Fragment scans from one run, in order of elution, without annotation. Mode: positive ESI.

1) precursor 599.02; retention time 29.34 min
#1 243.26 <16>
#2 298.36 <11>
#3 299.17 <15>
#4 300.02 <17>
#5 355.17 <28>
#6 355.94 <11>
#7 362.56 <7>
#8 402.10 <8>
#9 403.18 <11>
#10 410.17 <10>
#11 411.20 <13>
#12 411.88 <12>
#13 418.61 <6>
#14 467.45 <8>
#15 468.89 <10>
#16 469.71 <9>
#17 485.08 <6>
#18 485.99 <34>
#19 542.24 <100>
#20 579.03 <8>
#21 580.87 <16>
#22 581.81 <11>

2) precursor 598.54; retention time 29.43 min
#1 242.98 <14>
#2 290.37 <5>
#3 298.58 <11>
#4 305.91 <7>
#5 354.33 <18>
#6 355.01 <21>
#7 355.82 <6>
#8 361.84 <14>
#9 410.45 <13>
#10 411.20 <14>
#11 418.54 <5>
#12 466.77 <6>
#13 467.75 <6>
#14 485.28 <30>
#15 486.02 <8>
#16 541.66 <100>
#17 542.73 <5>
#18 578.81 <11>
#19 580.01 <25>
#20 580.95 <11>
#21 596.57 <6>
#22 598.24 <9>

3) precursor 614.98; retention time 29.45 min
#1 194.20 <28>
#2 250.63 <14>
#3 314.77 <21>
#4 315.90 <13>
#5 344.74 <18>
#6 362.68 <24>
#7 371.48 <13>
#8 376.57 <14>
#9 377.35 <16>
#10 390.89 <60>
#11 391.93 <19>
#12 418.14 <18>
#13 426.39 <36>
#14 456.60 <17>
#15 498.13 <22>
#16 500.31 <27>
#17 558.11 <44>
#18 558.78 <22>
#19 568.86 <100>
#20 569.84 <15>
#21 576.13 <22>
#22 610.86 <16>

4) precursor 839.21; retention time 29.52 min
#1 354.58 <7>
#2 368.61 <2>
#3 448.06 <2>
#4 479.83 <3>
#5 498.85 <5>
#6 577.06 <5>
#7 586.16 <6>
#8 643.36 <9>
#9 665.06 <3>
#10 690.91 <39>
#11 698.17 <2>
#12 708.01 <3>
#13 708.77 <3>
#14 710.89 <5>
#15 744.31 <1>
#16 746.37 <3>
#17 758.51 <9>
#18 766.61 <5>
#19 771.07 <2>
#20 829.38 <6>
#21 837.11 <9>
#22 839.14 <100>

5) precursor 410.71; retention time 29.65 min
#1 241.55 <6>
#2 249.64 <9>
#3 250.49 <31>
#4 258.55 <6>
#5 297.89 <41>
#6 302.21 <8>
#7 305.64 <21>
#8 306.49 <85>
#9 313.82 <12>
#10 314.72 <6>
#11 354.00 <49>
#12 354.83 <7>
#13 357.43 <5>
#14 358.72 <15>
#15 361.93 <55>
#16 362.68 <100>
#17 363.83 <7>
#18 368.88 <7>
#19 369.72 <41>
#20 370.55 <16>
#21 388.27 <13>
#22 410.86 <13>

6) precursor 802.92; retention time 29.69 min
#1 458.35 <53>
#2 556.54 <41>
#3 606.46 <23>
#4 614.75 <38>
#5 657.96 <9>
#6 688.79 <10>
#7 716.31 <21>
#8 719.27 <14>
#9 721.09 <48>
#10 732.76 <16>
#11 773.29 <32>
#12 784.58 <22>
#13 803.07 <100>

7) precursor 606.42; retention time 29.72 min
#1 306.92 <2>
#2 362.52 <3>
#3 410.38 <6>
#4 418.35 <6>
#5 419.25 <3>
#6 426.32 <4>
#7 437.66 <2>
#8 493.42 <35>
#9 494.18 <7>
#10 549.53 <100>
#11 550.22 <20>
#12 594.88 <7>
#13 595.93 <10>
#14 604.87 <3>
#15 606.24 <4>

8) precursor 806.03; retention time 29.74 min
#1 237.60 <7>
#2 413.08 <100>
#3 414.06 <100>
#4 414.89 <66>
#5 506.41 <11>
#6 540.89 <2>
#7 549.14 <3>
#8 606.35 <3>
#9 609.48 <9>
#10 666.35 <6>
#11 685.12 <5>
#12 686.30 <5>
#13 688.58 <8>
#14 752.05 <16>
#15 774.25 <9>
#16 776.46 <7>
#17 806.23 <2>

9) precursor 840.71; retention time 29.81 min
#1 356.10 <4>
#2 466.42 <10>
#3 467.67 <5>
#4 468.38 <7>
#5 547.12 <7>
#6 580.97 <4>
#7 602.70 <3>
#8 613.09 <13>
#9 645.16 <9>
#10 665.26 <3>
#11 666.13 <9>
#12 666.90 <7>
#13 683.39 <5>
#14 691.08 <21>
#15 692.16 <27>
#16 693.12 <5>
#17 698.83 <6>
#18 709.09 <5>
#19 717.30 <9>
#20 817.89 <14>
#21 821.95 <4>
#22 839.12 <100>

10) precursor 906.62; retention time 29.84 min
#1 297.07 <6>
#2 298.34 <10>
#3 313.02 <5>
#4 340.92 <6>
#5 341.84 <6>
#6 354.75 <37>
#7 358.67 <11>
#8 368.83 <5>
#9 428.73 <100>
#10 429.82 <10>
#11 517.01 <9>
#12 547.44 <9>
#13 573.18 <8>
#14 631.30 <9>
#15 710.29 <9>
#16 735.32 <8>
#17 738.33 <6>
#18 770.61 <9>
#19 782.01 <10>
#20 814.87 <8>
#21 888.99 <5>
#22 905.04 <28>

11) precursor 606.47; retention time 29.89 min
#1 362.34 <2>
#2 409.97 <3>
#3 410.58 <5>
#4 418.92 <3>
#5 426.41 <3>
#6 437.43 <3>
#7 493.49 <36>
#8 494.24 <6>
#9 549.69 <100>
#10 595.05 <9>
#11 595.99 <5>
#12 596.98 <2>
#13 606.25 <5>

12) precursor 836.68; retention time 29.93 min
#1 299.32 <71>
#2 302.11 <18>
#3 327.48 <76>
#4 354.93 <85>
#5 356.72 <100>
#6 359.69 <16>
#7 431.65 <53>
#8 432.77 <51>
#9 446.04 <70>
#10 512.91 <85>
#11 528.81 <35>
#12 537.56 <27>
#13 561.85 <71>
#14 579.75 <48>
#15 581.14 <17>
#16 664.04 <38>
#17 677.92 <74>
#18 709.90 <65>
#19 735.49 <22>
#20 779.19 <22>
#21 781.81 <43>
#22 818.99 <46>

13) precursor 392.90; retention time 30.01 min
#1 148.88 <100>
#2 149.89 <48>
#3 166.66 <46>
#4 167.68 <13>
#5 259.25 <2>
#6 260.35 <27>
#7 261.35 <29>
#8 262.40 <3>
#9 278.67 <40>
#10 279.66 <81>
#11 280.60 <3>

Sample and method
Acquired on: LCQ Advantage
Sample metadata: run type: medium control; treatment: taurolithocholic acid (TLCA)
Title: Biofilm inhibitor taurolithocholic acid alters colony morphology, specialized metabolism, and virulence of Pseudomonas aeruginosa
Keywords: Bile acids, biofilms, taurolithocholic acid
